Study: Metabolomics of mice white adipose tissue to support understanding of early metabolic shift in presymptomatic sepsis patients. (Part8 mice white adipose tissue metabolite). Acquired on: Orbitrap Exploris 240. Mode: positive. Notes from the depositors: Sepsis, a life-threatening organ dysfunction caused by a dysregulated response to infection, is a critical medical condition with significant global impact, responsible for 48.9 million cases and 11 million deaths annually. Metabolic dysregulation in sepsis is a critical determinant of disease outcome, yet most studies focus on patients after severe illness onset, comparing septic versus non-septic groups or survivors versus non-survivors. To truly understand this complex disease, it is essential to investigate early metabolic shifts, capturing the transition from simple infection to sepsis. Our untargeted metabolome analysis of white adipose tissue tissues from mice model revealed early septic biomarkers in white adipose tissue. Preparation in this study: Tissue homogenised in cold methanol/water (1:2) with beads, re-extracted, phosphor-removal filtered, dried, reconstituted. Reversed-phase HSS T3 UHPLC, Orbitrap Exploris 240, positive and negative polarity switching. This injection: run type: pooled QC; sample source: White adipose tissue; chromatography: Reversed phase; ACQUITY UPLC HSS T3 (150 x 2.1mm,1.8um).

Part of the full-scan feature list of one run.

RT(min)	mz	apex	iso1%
11.87	271.206	1.1e5	-
11.87	213.160	8.1e4	-
11.87	125.032	7.6e4	-
11.87	521.829	7.3e4	-
11.89	730.531	9.8e4	-
11.90	89.964	7.5e4	-
11.90	88.022	7.2e4	-
11.91	526.431	7.2e5	30
11.91	348.274	9.4e4	-
11.91	804.489	7.8e4	-
11.92	377.229	2.3e5	-
11.92	686.505	1.7e5	-
11.92	207.159	7.6e4	-
11.92	150.112	7.3e4	-
11.93	270.279	1.5e5	-
11.95	200.164	1.0e5	-
11.95	543.842	7.4e4	-
11.96	197.154	7.3e4	-
11.98	537.463	7.8e4	-
11.99	642.479	2.2e5	41
11.99	565.855	9.4e4	-
11.99	322.272	7.6e4	-
12.00	300.290	3.8e5	24
12.00	388.394	2.5e5	27
12.00	617.385	9.1e4	-
12.00	199.133	7.6e4	-
12.01	573.358	8.1e4	-
12.01	183.174	7.3e4	-
12.02	533.280	1.8e5	-
12.02	415.211	9.0e4	-
12.02	528.768	7.3e4	-
12.03	598.452	2.5e5	-
12.03	291.195	8.4e4	-
12.04	557.348	1.2e5	-
12.04	538.539	9.9e4	-
12.04	587.868	7.6e4	-
12.04	319.284	7.6e4	-
12.05	477.301	9.3e4	-
12.05	507.793	9.2e4	-
12.05	469.295	8.2e4	-
12.06	599.456	1.0e5	-
12.08	543.842	8.9e4	-
12.08	746.563	8.8e4	-
12.08	549.507	7.2e4	-
12.10	554.429	2.6e5	35
12.10	267.268	7.9e4	-
12.11	143.070	8.2e4	-
12.12	279.232	7.4e4	-
12.13	87.085	1.6e5	-
12.13	388.342	1.3e5	-
12.14	153.127	7.4e4	-
12.15	702.537	1.5e5	-
12.15	89.964	8.4e4	-
12.15	174.962	7.8e4	-
12.15	213.185	7.4e4	-
12.17	510.400	2.3e5	38
12.18	278.245	8.4e5	16
12.18	144.983	9.4e4	-
12.18	70.065	8.8e4	-
12.19	517.778	9.6e4	-
12.19	730.532	9.3e4	-
12.19	549.455	7.5e4	-
12.21	658.510	1.9e5	39
12.21	491.309	9.6e4	-
12.21	246.178	8.1e4	-
12.21	143.107	7.3e4	-
12.22	344.316	1.6e5	-
12.22	88.022	7.4e4	-
12.23	614.484	2.2e5	42
12.23	466.374	2.0e5	-
12.23	148.097	7.5e4	-
12.24	267.230	8.8e4	-
12.24	193.122	8.4e4	-
12.25	477.301	9.5e4	-
12.26	503.799	7.6e4	-
12.26	199.126	7.3e4	-
12.27	297.279	1.7e5	-
12.27	431.777	7.3e4	-
12.28	337.272	1.1e5	-
12.28	474.415	9.9e4	-
12.28	244.227	7.9e4	-
12.29	570.458	2.2e5	38
12.30	467.301	7.3e4	-
12.31	309.240	1.0e5	-
12.31	297.242	7.5e4	-
12.31	237.185	7.3e4	-
12.33	526.431	2.5e5	44
12.33	642.478	1.9e5	47
12.33	579.361	7.4e4	-
12.33	257.248	7.2e4	-
12.34	479.371	3.5e5	-
12.35	422.348	9.6e4	-
12.37	598.453	2.4e5	36
12.37	513.322	9.4e4	-
12.37	521.829	8.2e4	-
12.38	482.405	2.9e5	25
12.38	243.195	7.5e4	-
12.38	206.988	7.3e4	-
12.39	385.379	2.0e5	-
12.39	503.887	8.9e4	-
12.39	469.295	8.9e4	-
12.39	143.070	7.3e4	-
12.40	438.379	2.8e5	-
12.40	439.379	2.4e5	-
12.40	326.147	7.7e4	-
12.41	289.274	3.0e5	-
12.41	480.374	1.1e5	-
12.41	258.214	8.3e4	-
12.45	394.353	2.1e5	-
12.45	377.326	9.6e4	-
12.46	350.326	1.8e5	-
12.46	427.303	1.6e5	-
12.47	333.300	2.6e5	-
12.47	554.428	1.9e5	40
12.48	348.275	2.5e5	-
12.48	684.203	7.7e4	-
12.50	139.075	8.2e4	-
12.52	573.359	8.4e4	-
12.52	243.195	7.8e4	-
12.53	158.962	7.8e4	-
12.54	546.488	8.1e4	-
12.56	510.400	2.0e5	-
12.56	369.384	9.5e4	-
12.59	127.075	9.4e4	-
12.59	543.842	7.8e4	-
12.60	760.578	1.0e5	-
12.60	200.164	9.2e4	-
12.60	183.138	9.0e4	-
12.62	716.552	1.4e5	50
12.62	448.350	7.4e4	-
12.63	127.112	7.3e4	-
12.64	528.768	8.9e4	-
12.64	297.242	7.6e4	-
12.64	207.174	7.3e4	-
12.65	98.079	8.2e4	-
12.65	153.127	7.6e4	-
12.65	163.075	7.2e4	-
12.66	672.525	2.3e5	42
12.68	277.180	8.9e4	-
12.68	631.392	8.1e4	-
12.70	207.159	7.5e4	-
12.71	628.499	3.1e5	39
12.74	257.247	7.5e4	-
12.76	584.473	3.8e5	35
12.79	625.588	7.4e4	-
12.79	521.829	7.3e4	-
12.80	285.221	1.2e5	-
12.80	369.384	7.5e4	-
12.81	272.258	8.0e4	-
12.81	434.852	7.6e4	-
12.82	540.447	4.1e5	36
12.85	174.962	7.2e4	-
12.86	445.120	1.3e5	-
12.86	258.214	7.8e4	-
12.87	496.421	4.1e5	27
12.87	494.173	1.1e5	-
12.88	446.802	7.4e4	-
12.90	453.398	9.6e4	-
12.90	579.361	9.4e4	-
12.90	136.990	8.9e4	-
12.90	380.337	8.0e4	-
12.90	331.889	7.7e4	-
12.90	716.552	7.5e4	-
12.91	565.855	7.9e4	-
12.91	573.358	7.4e4	-
12.93	452.395	3.1e5	-
12.93	304.261	2.8e5	-
12.93	347.125	7.4e4	-
12.94	672.525	1.4e5	-
12.95	408.368	1.5e5	-
12.96	469.295	8.3e4	-
12.97	199.133	8.3e4	-
12.97	653.406	8.3e4	-
12.98	513.322	9.7e4	-
12.98	269.211	8.0e4	-
12.98	608.386	7.6e4	-
12.98	268.227	7.5e4	-
12.98	255.158	7.5e4	-
13.01	521.829	1.1e5	-
13.01	629.503	8.2e4	-
13.02	369.240	8.9e5	24
13.02	362.327	2.7e5	-
13.02	374.307	2.2e5	-
13.02	257.247	9.6e4	-
13.02	422.311	7.6e4	-
13.02	359.243	7.2e4	-
13.03	239.237	2.3e5	-
13.03	683.543	2.0e5	-
13.03	388.323	1.0e5	-
13.03	393.278	8.8e4	-
13.03	380.337	8.4e4	-
13.03	397.272	7.9e4	-
13.03	67.054	7.8e4	-
13.04	379.263	1.2e5	-
13.04	522.597	7.4e4	-
13.05	85.101	8.1e4	-
13.05	481.890	7.2e4	-
13.05	423.275	7.2e4	-
13.06	584.473	2.1e5	34
13.06	270.279	1.3e5	-
